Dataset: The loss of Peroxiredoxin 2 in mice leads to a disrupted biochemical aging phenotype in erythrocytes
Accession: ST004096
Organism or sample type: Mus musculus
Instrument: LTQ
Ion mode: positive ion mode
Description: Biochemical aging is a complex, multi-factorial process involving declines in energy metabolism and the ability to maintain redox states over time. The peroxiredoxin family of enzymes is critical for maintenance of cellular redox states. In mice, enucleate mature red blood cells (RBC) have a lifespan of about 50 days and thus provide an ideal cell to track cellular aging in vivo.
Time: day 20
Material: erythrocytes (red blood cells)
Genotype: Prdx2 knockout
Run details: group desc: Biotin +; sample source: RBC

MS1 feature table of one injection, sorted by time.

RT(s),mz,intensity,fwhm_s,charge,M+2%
164,479.6,8.5e3,2,-,-
164,355.2,8.3e3,3,-,-
164,352.9,6.6e3,4,-,-
164,352.2,6.3e3,4,-,-
164,383.9,4.9e4,2,-,-
164,259.9,4.6e4,2,1,-
164,158.3,4.4e4,3,-,-
164,222.1,3.8e4,2,-,-
164,349.9,3.1e4,2,-,-
164,410.2,2.8e4,3,-,-
164,851.4,1.4e4,2,-,-
164,371.0,1.2e4,3,-,-
164,500.8,1.1e4,2,-,-
164,499.9,8.7e3,3,-,-
164,744.1,8.5e3,4,-,-
164,344.8,8.2e3,2,-,-
164,327.5,7.0e3,2,-,-
164,358.9,6.4e3,3,-,-
165,224.1,3.0e4,3,-,-
165,132.0,2.1e4,2,-,-
165,308.0,2.1e4,3,-,-
165,661.9,1.2e4,2,-,-
165,296.1,1.0e4,5,-,-
165,416.1,9.1e3,3,-,-
165,371.9,8.8e3,3,-,-
165,320.8,8.2e3,2,-,-
165,636.1,7.9e3,2,-,-
165,497.9,7.8e3,3,-,-
165,374.0,7.3e3,3,-,-
165,511.1,6.8e3,2,-,-
165,468.2,5.9e3,4,-,-
165,333.8,2.3e4,1,-,-
165,330.9,1.7e4,4,-,-
165,589.7,1.5e4,3,-,-
165,341.3,1.4e4,3,-,-
165,333.0,1.1e4,4,-,-
165,387.0,9.2e3,3,-,-
165,415.4,9.1e3,3,-,-
165,423.8,9.1e3,2,-,-
165,238.1,9.0e3,4,-,-
